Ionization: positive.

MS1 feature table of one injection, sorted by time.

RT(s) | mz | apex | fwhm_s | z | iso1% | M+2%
508 | 126.956 | 9.1e0 | 2 | - | - | -
509 | 111.516 | 1.4e1 | 15 | - | - | -
509 | 139.991 | 1.7e1 | 3 | - | - | -
509 | 113.010 | 8.1e0 | 5 | - | - | -
510 | 199.982 | 8.1e0 | 4 | - | - | -
510 | 145.932 | 2.6e1 | 9 | - | - | -
510 | 112.511 | 1.1e1 | 5 | - | - | -
511 | 265.102 | 2.0e1 | 3 | - | - | -
511 | 186.956 | 6.8e1 | 27 | - | - | -
513 | 149.953 | 9.1e0 | 7 | - | - | -
513 | 110.015 | 2.5e1 | 4 | - | - | -
514 | 241.887 | 2.3e1 | 3 | - | - | -
515 | 169.979 | 1.9e1 | 6 | - | - | -
515 | 154.989 | 1.6e1 | 4 | - | - | -
515 | 100.009 | 1.2e1 | 4 | - | - | -
515 | 147.963 | 8.1e0 | 6 | - | - | -
515 | 143.062 | 9.1e0 | 4 | - | - | -
518 | 102.018 | 1.0e1 | 4 | - | - | -
518 | 186.958 | 5.6e1 | 8 | - | - | -
518 | 110.017 | 3.2e1 | 33 | - | - | -
519 | 114.969 | 1.8e1 | 9 | - | - | -
519 | 265.108 | 2.1e1 | 5 | - | - | -
520 | 111.983 | 2.6e1 | 7 | - | - | -
520 | 169.975 | 1.6e1 | 6 | - | - | -
521 | 111.516 | 1.8e1 | 5 | - | - | -
522 | 112.956 | 1.8e1 | 7 | - | - | -
523 | 158.001 | 1.5e1 | 6 | - | - | -
525 | 113.012 | 1.0e1 | 6 | - | - | -
526 | 145.930 | 1.9e1 | 4 | - | - | -
526 | 159.971 | 1.7e1 | 5 | - | - | -
526 | 117.933 | 1.2e1 | 7 | - | - | -
526 | 141.960 | 5.7e1 | 16 | - | - | -
526 | 142.987 | 9.1e0 | 3 | - | - | -
527 | 171.989 | 1.0e1 | 4 | - | - | -
528 | 143.068 | 9.1e0 | 4 | - | - | -
528 | 143.952 | 1.4e1 | 3 | - | - | -
528 | 130.009 | 1.2e1 | 7 | - | - | -
529 | 139.985 | 2.5e1 | 5 | - | - | -
529 | 101.069 | 1.0e1 | 5 | - | - | -
530 | 114.966 | 1.3e1 | 7 | - | - | -
530 | 199.984 | 1.0e1 | 5 | - | - | -
530 | 126.957 | 8.3e0 | 5 | - | - | -
531 | 115.963 | 2.3e1 | 9 | - | - | -
531 | 112.958 | 2.2e1 | 8 | - | - | -
532 | 112.512 | 9.1e0 | 6 | - | - | -
532 | 111.981 | 2.7e1 | 9 | - | - | -
532 | 114.970 | 1.1e1 | 3 | - | - | -
533 | 141.957 | 5.1e1 | 10 | - | - | -
534 | 184.978 | 1.6e1 | 4 | - | - | -
534 | 112.014 | 4.8e1 | 93 | - | - | -
534 | 241.882 | 2.8e1 | 15 | - | - | -
535 | 101.071 | 1.1e1 | 8 | - | - | -
536 | 159.964 | 2.0e1 | 8 | - | - | -
536 | 100.012 | 1.2e1 | 5 | - | - | -
536 | 113.011 | 9.1e0 | 3 | - | - | -
536 | 143.960 | 2.2e1 | 9 | - | - | -
537 | 112.957 | 2.1e1 | 6 | - | - | -
537 | 157.082 | 1.5e1 | 8 | - | - | -
537 | 258.886 | 1.4e1 | 5 | - | - | -
538 | 303.878 | 1.6e1 | 4 | - | - | -
539 | 115.963 | 2.2e1 | 18 | - | - | -
539 | 186.956 | 6.7e1 | 26 | - | - | -
540 | 112.951 | 1.4e1 | 4 | - | - | -
542 | 111.981 | 3.0e1 | 11 | - | - | -
543 | 111.517 | 1.7e1 | 19 | - | - | -
543 | 113.015 | 1.0e1 | 4 | - | - | -
543 | 121.063 | 3.6e1 | 13 | - | - | -
544 | 105.069 | 6.4e1 | 12 | - | - | -
544 | 466.217 | 3.7e1 | 8 | - | - | -
544 | 425.133 | 2.2e1 | 6 | - | - | -
544 | 159.960 | 1.6e1 | 5 | - | - | -
544 | 404.205 | 4.4e1 | 6 | - | - | -
544 | 267.125 | 3.0e1 | 6 | - | - | -
544 | 117.938 | 1.5e1 | 4 | - | - | -
545 | 795.328 | 2.8e1 | 5 | - | - | -
545 | 139.988 | 2.0e1 | 6 | - | - | -
545 | 143.957 | 1.6e1 | 8 | - | - | -
546 | 410.160 | 5.8e1 | 10 | - | - | -
546 | 288.280 | 9.1e0 | 4 | - | - | -
547 | 389.183 | 2.8e1 | 6 | - | - | -
547 | 159.966 | 1.5e1 | 4 | - | - | -
547 | 154.986 | 1.3e1 | 5 | - | - | -
548 | 100.007 | 9.1e0 | 8 | - | - | -
548 | 165.979 | 9.1e0 | 3 | - | - | -
548 | 112.512 | 8.1e0 | 3 | - | - | -
549 | 186.957 | 5.6e1 | 12 | - | - | -
549 | 258.888 | 1.7e1 | 3 | - | - | -
549 | 141.960 | 4.9e1 | 5 | - | - | -
550 | 102.021 | 9.1e0 | 3 | - | - | -
550 | 101.070 | 9.1e0 | 3 | - | - | -
551 | 111.515 | 1.7e1 | 4 | - | - | -
551 | 112.961 | 1.6e1 | 11 | - | - | -
553 | 267.120 | 2.7e1 | 6 | - | - | -
554 | 389.183 | 2.1e1 | 2 | - | - | -
554 | 281.094 | 1.5e1 | 3 | - | - | -
555 | 154.987 | 2.0e1 | 7 | - | - | -
555 | 100.507 | 2.7e1 | 38 | - | - | -
555 | 139.984 | 2.4e1 | 6 | - | - | -
556 | 158.000 | 1.4e1 | 3 | - | - | -
556 | 114.968 | 1.4e1 | 6 | - | - | -
556 | 117.932 | 9.1e0 | 4 | - | - | -
556 | 115.965 | 2.3e1 | 6 | - | - | -
557 | 113.013 | 1.2e1 | 6 | - | - | -
557 | 165.977 | 1.0e1 | 2 | - | - | -
557 | 141.961 | 6.0e1 | 14 | 1 | 17 | -
557 | 288.290 | 1.4e1 | 3 | - | - | -
558 | 112.954 | 1.5e1 | 4 | - | - | -
559 | 258.889 | 1.8e1 | 3 | - | - | -
560 | 169.973 | 2.1e1 | 15 | - | - | -
560 | 182.963 | 1.5e1 | 4 | - | - | -
560 | 112.512 | 1.2e1 | 5 | - | - | -
561 | 111.981 | 3.0e1 | 14 | - | - | -
561 | 128.949 | 6.3e1 | 8 | - | - | -
561 | 115.961 | 2.1e1 | 5 | - | - | -
561 | 159.962 | 1.4e1 | 5 | - | - | -
561 | 126.962 | 8.3e0 | 10 | - | - | -
562 | 130.965 | 5.9e1 | 65 | - | - | -
562 | 145.929 | 2.2e1 | 6 | - | - | -
562 | 140.957 | 8.4e0 | 5 | - | - | -
563 | 114.967 | 1.2e1 | 8 | - | - | -
564 | 143.960 | 1.7e1 | 10 | - | - | -
564 | 165.984 | 1.0e1 | 7 | - | - | -
564 | 112.517 | 1.0e1 | 6 | - | - | -
565 | 111.518 | 2.3e1 | 14 | - | - | -
565 | 139.984 | 2.3e1 | 5 | - | - | -
565 | 158.001 | 2.0e1 | 6 | - | - | -
565 | 169.975 | 1.6e1 | 4 | - | - | -
565 | 303.879 | 1.0e1 | 8 | - | - | -
565 | 186.957 | 6.0e1 | 9 | - | - | -
566 | 112.955 | 2.1e1 | 8 | - | - | -
568 | 100.505 | 3.0e1 | 9 | - | - | -
568 | 112.513 | 9.1e0 | 3 | - | - | -
569 | 184.984 | 1.6e1 | 6 | - | - | -
569 | 111.979 | 2.8e1 | 6 | - | - | -
569 | 171.992 | 1.2e1 | 11 | - | - | -
570 | 156.963 | 1.2e1 | 5 | - | - | -
570 | 143.956 | 2.1e1 | 7 | - | - | -
570 | 100.012 | 1.0e1 | 8 | - | - | -
571 | 113.013 | 1.7e1 | 5 | - | - | -
571 | 182.975 | 1.4e1 | 6 | - | - | -
571 | 303.883 | 1.1e1 | 5 | - | - | -
571 | 128.951 | 6.2e1 | 16 | - | - | -
571 | 186.954 | 5.0e1 | 9 | - | - | -
571 | 158.006 | 1.4e1 | 4 | - | - | -
572 | 114.970 | 1.4e1 | 7 | - | - | -
573 | 126.953 | 1.0e1 | 4 | - | - | -
573 | 243.889 | 1.0e1 | 5 | - | - | -
574 | 145.929 | 2.1e1 | 3 | - | - | -
574 | 169.974 | 1.7e1 | 5 | - | - | -
575 | 171.991 | 1.4e1 | 6 | - | - | -
575 | 112.514 | 1.0e1 | 6 | - | - | -
576 | 241.882 | 2.8e1 | 11 | - | - | -
577 | 110.017 | 3.4e1 | 41 | - | - | -
577 | 115.966 | 2.6e1 | 7 | - | - | -
579 | 139.984 | 2.5e1 | 8 | - | - | -
580 | 141.961 | 5.1e1 | 10 | - | - | -
581 | 184.988 | 2.0e1 | 4 | - | - | -
581 | 275.889 | 9.1e0 | 4 | - | - | -
582 | 159.963 | 1.5e1 | 8 | - | - | -
582 | 182.991 | 1.4e1 | 3 | - | - | -
582 | 111.983 | 2.1e1 | 7 | - | - | -
582 | 100.011 | 8.5e0 | 5 | - | - | -
583 | 172.973 | 8.9e0 | 6 | - | - | -
584 | 157.073 | 1.4e1 | 5 | - | - | -
584 | 147.961 | 9.0e0 | 2 | - | - | -
584 | 124.963 | 8.1e0 | 7 | - | - | -
584 | 112.962 | 1.5e1 | 6 | - | - | -
585 | 141.955 | 4.4e1 | 4 | - | - | -
585 | 110.017 | 3.0e1 | 8 | - | - | -
586 | 241.879 | 2.4e1 | 7 | - | - | -
587 | 186.955 | 6.6e1 | 10 | - | - | -
587 | 154.977 | 1.5e1 | 5 | - | - | -
587 | 1179.618 | 9.1e0 | 5 | - | - | -
589 | 111.516 | 1.7e1 | 9 | - | - | -
589 | 140.991 | 1.5e1 | 6 | - | - | -
590 | 157.080 | 1.0e1 | 4 | - | - | -
591 | 142.965 | 1.1e1 | 4 | - | - | -
591 | 241.881 | 2.6e1 | 4 | - | - | -
592 | 139.986 | 3.1e1 | 12 | - | - | -
592 | 112.516 | 1.2e1 | 7 | - | - | -
592 | 117.961 | 9.0e0 | 9 | - | - | -
593 | 113.008 | 1.0e1 | 6 | - | - | -
594 | 112.954 | 1.8e1 | 4 | - | - | -
596 | 184.980 | 2.2e1 | 4 | - | - | -
596 | 111.981 | 2.9e1 | 7 | - | - | -
596 | 154.988 | 1.6e1 | 6 | - | - | -
596 | 171.989 | 1.5e1 | 4 | - | - | -
597 | 100.507 | 3.6e1 | 50 | - | - | -
597 | 139.985 | 2.6e1 | 3 | - | - | -
598 | 114.964 | 1.6e1 | 4 | - | - | -
598 | 112.514 | 1.1e1 | 4 | - | - | -
598 | 241.880 | 2.7e1 | 6 | - | - | -
598 | 115.962 | 2.4e1 | 9 | - | - | -
598 | 184.978 | 2.3e1 | 5 | - | - | -
598 | 243.886 | 1.1e1 | 4 | - | - | -
599 | 111.519 | 1.8e1 | 4 | - | - | -
600 | 143.059 | 1.3e1 | 5 | - | - | -
601 | 437.191 | 1.5e1 | 4 | - | - | -
602 | 101.069 | 1.1e1 | 9 | - | - | -
602 | 153.983 | 9.1e0 | 10 | - | - | -
602 | 144.986 | 9.4e0 | 8 | - | - | -
603 | 112.949 | 1.4e1 | 4 | - | - | -
603 | 241.888 | 2.6e1 | 5 | - | - | -
603 | 182.980 | 1.6e1 | 2 | - | - | -
604 | 141.961 | 6.3e1 | 17 | - | - | -
604 | 113.013 | 1.3e1 | 12 | - | - | -
604 | 172.972 | 8.1e0 | 6 | - | - | -
604 | 258.886 | 1.3e1 | 10 | - | - | -
605 | 111.982 | 2.6e1 | 9 | - | - | -
605 | 446.254 | 2.2e1 | 10 | - | - | -
605 | 460.264 | 1.1e1 | 4 | - | - | -
605 | 128.948 | 5.2e1 | 9 | - | - | -
605 | 143.958 | 2.9e1 | 11 | - | - | -
606 | 172.972 | 8.1e0 | 6 | - | - | -
606 | 111.517 | 2.8e1 | 10 | - | - | -
607 | 186.957 | 5.9e1 | 8 | - | - | -
607 | 114.971 | 1.2e1 | 5 | - | - | -
608 | 115.969 | 2.4e1 | 4 | - | - | -
608 | 117.960 | 1.1e1 | 7 | - | - | -
608 | 112.512 | 9.1e0 | 8 | - | - | -
609 | 100.008 | 9.1e0 | 11 | - | - | -
610 | 112.518 | 1.1e1 | 4 | - | - | -
610 | 135.116 | 1.1e1 | 3 | - | - | -
611 | 128.952 | 5.4e1 | 9 | - | - | -
611 | 169.981 | 1.7e1 | 7 | - | - | -
611 | 112.952 | 1.3e1 | 4 | - | - | -
612 | 337.230 | 6.0e1 | 18 | - | - | -
612 | 113.014 | 1.3e1 | 9 | - | - | -
613 | 157.998 | 1.2e1 | 4 | - | - | -
613 | 381.257 | 3.1e1 | 3 | - | - | -
613 | 460.261 | 1.1e1 | 7 | - | - | -
614 | 353.263 | 3.8e1 | 8 | - | - | -
614 | 415.209 | 2.2e1 | 5 | - | - | -
614 | 338.241 | 1.3e1 | 4 | - | - | -
614 | 112.515 | 1.3e1 | 6 | - | - | -
615 | 115.964 | 2.7e1 | 8 | - | - | -
615 | 143.955 | 1.8e1 | 3 | - | - | -
615 | 730.274 | 1.6e1 | 5 | - | - | -
615 | 112.957 | 1.8e1 | 4 | - | - | -
616 | 114.968 | 1.4e1 | 5 | - | - | -
617 | 699.351 | 3.5e1 | 4 | - | - | -
617 | 158.002 | 1.2e1 | 5 | - | - | -
617 | 157.084 | 9.1e0 | 3 | - | - | -
618 | 390.320 | 1.9e1 | 4 | - | - | -
618 | 139.987 | 2.6e1 | 8 | - | - | -
618 | 112.965 | 1.5e1 | 3 | - | - | -
618 | 156.978 | 1.4e1 | 7 | - | - | -
618 | 338.229 | 1.1e1 | 4 | - | - | -
619 | 338.241 | 1.0e1 | 10 | - | - | -
619 | 111.520 | 1.8e1 | 4 | - | - | -
619 | 113.016 | 1.6e1 | 7 | - | - | -
619 | 169.976 | 1.5e1 | 5 | - | - | -
619 | 159.961 | 1.3e1 | 3 | - | - | -
620 | 191.183 | 9.1e0 | 3 | - | - | -
621 | 241.883 | 2.7e1 | 9 | - | - | -
622 | 141.962 | 5.8e1 | 5 | - | - | -
622 | 425.279 | 1.1e1 | 4 | - | - | -
622 | 476.278 | 2.6e1 | 5 | - | - | -
623 | 381.260 | 6.0e1 | 5 | - | - | -
623 | 128.951 | 5.7e1 | 26 | - | - | -
624 | 112.955 | 1.5e1 | 4 | - | - | -
625 | 139.992 | 2.3e1 | 4 | - | - | -
625 | 111.982 | 2.1e1 | 12 | - | - | -
625 | 346.294 | 1.7e1 | 4 | - | - | -
625 | 184.988 | 2.4e1 | 4 | - | - | -
625 | 114.973 | 1.1e1 | 5 | - | - | -
626 | 113.010 | 1.2e1 | 8 | - | - | -
626 | 100.012 | 1.1e1 | 5 | - | - | -
627 | 141.959 | 5.3e1 | 7 | - | - | -
627 | 101.069 | 1.3e1 | 4 | - | - | -
627 | 158.007 | 1.1e1 | 8 | - | - | -
628 | 115.962 | 2.9e1 | 7 | - | - | -
628 | 169.978 | 2.1e1 | 5 | - | - | -
629 | 100.007 | 8.1e0 | 5 | - | - | -
629 | 354.272 | 3.8e1 | 4 | - | - | -
629 | 159.966 | 1.1e1 | 4 | - | - | -
629 | 117.958 | 9.1e0 | 4 | - | - | -
630 | 731.278 | 4.6e1 | 6 | - | - | -
630 | 115.966 | 3.4e1 | 4 | 1 | 9 | -
630 | 111.517 | 2.5e1 | 5 | - | - | -
630 | 515.316 | 1.4e1 | 6 | - | - | -
630 | 696.411 | 1.5e1 | 5 | - | - | -
630 | 114.963 | 9.1e0 | 9 | - | - | -
631 | 518.314 | 5.4e1 | 5 | - | - | -
631 | 130.965 | 5.0e1 | 17 | - | - | -
631 | 261.222 | 2.5e1 | 9 | - | - | -
632 | 732.276 | 1.3e1 | 7 | - | - | -
632 | 695.401 | 2.1e1 | 6 | - | - | -
635 | 111.516 | 3.2e1 | 5 | - | - | -
635 | 143.956 | 2.4e1 | 10 | - | - | -
635 | 186.954 | 5.2e1 | 5 | - | - | -
635 | 477.277 | 3.7e1 | 5 | - | - | -
635 | 354.271 | 2.8e1 | 6 | - | - | -
635 | 113.012 | 1.5e1 | 4 | - | - | -
635 | 101.065 | 1.2e1 | 4 | - | - | -
635 | 114.963 | 9.1e0 | 9 | - | - | -
636 | 169.979 | 1.4e1 | 4 | - | - | -
636 | 100.007 | 1.2e1 | 7 | - | - | -
637 | 153.985 | 1.1e1 | 4 | - | - | -
637 | 142.962 | 1.1e1 | 4 | - | - | -
638 | 731.294 | 2.8e1 | 6 | - | - | -
638 | 130.967 | 3.6e1 | 7 | - | - | -
639 | 171.148 | 8.2e0 | 3 | - | - | -
639 | 700.346 | 3.8e1 | 12 | - | - | -
640 | 141.961 | 5.2e1 | 7 | - | - | -
640 | 143.961 | 2.4e1 | 8 | - | - | -
640 | 186.952 | 3.8e1 | 4 | - | - | -
640 | 111.980 | 2.0e1 | 15 | - | - | -
640 | 261.219 | 1.5e1 | 4 | - | - | -
640 | 165.983 | 1.1e1 | 3 | - | - | -
642 | 111.520 | 2.5e1 | 17 | - | - | -
642 | 367.141 | 1.8e1 | 9 | - | - | -
642 | 140.989 | 1.3e1 | 8 | - | - | -
643 | 186.960 | 5.2e1 | 8 | - | - | -
643 | 100.506 | 4.8e1 | 8 | - | - | -
643 | 100.011 | 1.3e1 | 6 | - | - | -
643 | 113.015 | 1.1e1 | 11 | - | - | -
643 | 154.981 | 1.6e1 | 2 | - | - | -
643 | 112.517 | 1.6e1 | 13 | - | - | -
644 | 139.987 | 3.3e1 | 17 | - | - | -
644 | 101.071 | 1.1e1 | 6 | - | - | -
644 | 477.264 | 1.4e1 | 4 | - | - | -
645 | 223.985 | 9.1e0 | 4 | - | - | -
646 | 141.956 | 4.0e1 | 8 | - | - | -
646 | 128.954 | 3.8e1 | 15 | - | - | -
646 | 140.995 | 1.9e1 | 7 | - | - | -
646 | 699.345 | 6.2e1 | 2 | 1 | 46 | -
647 | 145.931 | 1.7e1 | 5 | - | - | -
649 | 520.279 | 2.8e1 | 8 | - | - | -
649 | 476.268 | 6.1e1 | 8 | - | - | -
649 | 186.959 | 5.3e1 | 7 | - | - | -
649 | 154.982 | 2.2e1 | 3 | - | - | -
650 | 243.883 | 1.5e1 | 9 | - | - | -
650 | 102.029 | 9.1e0 | 5 | - | - | -
650 | 101.070 | 1.2e1 | 13 | - | - | -
650 | 540.308 | 9.1e0 | 7 | - | - | -
650 | 117.961 | 9.1e0 | 9 | - | - | -
651 | 111.979 | 2.4e1 | 8 | - | - | -
652 | 100.008 | 1.3e1 | 9 | - | - | -
653 | 141.960 | 5.9e1 | 11 | - | - | -
653 | 128.950 | 4.7e1 | 5 | - | - | -
653 | 169.971 | 1.6e1 | 4 | - | - | -
653 | 140.959 | 1.3e1 | 6 | - | - | -
653 | 184.983 | 2.5e1 | 4 | - | - | -
653 | 617.245 | 1.0e1 | 7 | - | - | -
656 | 143.957 | 3.4e1 | 13 | - | - | -
656 | 140.993 | 2.3e1 | 3 | - | - | -
656 | 243.881 | 1.3e1 | 4 | - | - | -
656 | 157.082 | 1.3e1 | 3 | - | - | -
656 | 186.954 | 4.9e1 | 6 | - | - | -
656 | 258.890 | 1.1e1 | 5 | - | - | -
657 | 113.015 | 1.6e1 | 10 | - | - | -
658 | 159.964 | 1.2e1 | 4 | - | - | -
659 | 100.012 | 1.2e1 | 5 | - | - | -
659 | 130.965 | 3.1e1 | 3 | - | - | -
662 | 278.217 | 1.0e1 | 3 | - | - | -
662 | 128.947 | 2.8e1 | 4 | - | - | -
663 | 110.017 | 3.7e1 | 23 | - | - | -
663 | 333.244 | 2.3e1 | 7 | - | - | -
663 | 159.969 | 1.3e1 | 5 | - | - | -
665 | 186.955 | 4.6e1 | 5 | - | - | -
665 | 140.949 | 8.5e0 | 4 | - | - | -
666 | 112.516 | 2.0e1 | 26 | - | - | -
666 | 141.959 | 5.3e1 | 6 | - | - | -
666 | 241.880 | 2.6e1 | 5 | - | - | -
667 | 113.017 | 1.2e1 | 3 | - | - | -
667 | 186.960 | 4.7e1 | 18 | - | - | -
667 | 277.212 | 4.4e1 | 10 | - | - | -
668 | 130.966 | 3.2e1 | 16 | - | - | -
669 | 145.922 | 8.6e0 | 3 | - | - | -
670 | 243.892 | 1.0e1 | 4 | - | - | -
670 | 117.958 | 9.2e0 | 3 | - | - | -
670 | 1358.736 | 9.1e0 | 6 | - | - | -
671 | 113.961 | 5.3e1 | 5 | - | - | -
671 | 241.887 | 2.6e1 | 5 | - | - | -
672 | 143.958 | 3.2e1 | 11 | - | - | -
672 | 479.293 | 1.4e1 | 8 | - | - | -
672 | 101.505 | 9.1e0 | 4 | - | - | -
673 | 1014.780 | 1.5e1 | 5 | - | - | -
673 | 579.290 | 4.7e1 | 4 | - | - | -
673 | 184.983 | 2.6e1 | 12 | - | - | -
673 | 112.953 | 1.2e1 | 4 | - | - | -
673 | 1015.043 | 1.1e1 | 8 | - | - | -
674 | 333.237 | 2.0e1 | 6 | - | - | -
674 | 101.069 | 1.7e1 | 4 | - | - | -
675 | 111.977 | 1.6e1 | 7 | - | - | -
675 | 139.987 | 4.0e1 | 26 | - | - | -
676 | 353.268 | 4.1e1 | 5 | - | - | -
676 | 497.306 | 2.3e1 | 4 | - | - | -
676 | 158.003 | 1.6e1 | 5 | - | - | -
676 | 112.520 | 1.6e1 | 2 | - | - | -
677 | 112.962 | 1.2e1 | 4 | - | - | -
677 | 100.012 | 1.3e1 | 20 | - | - | -
677 | 523.293 | 1.0e1 | 4 | - | - | -
678 | 171.988 | 9.1e0 | 8 | - | - | -
678 | 141.959 | 5.3e1 | 8 | - | - | -
678 | 522.278 | 3.7e1 | 4 | - | - | -
678 | 156.987 | 1.2e1 | 10 | - | - | -
679 | 140.995 | 2.4e1 | 15 | - | - | -
679 | 157.079 | 1.2e1 | 3 | - | - | -
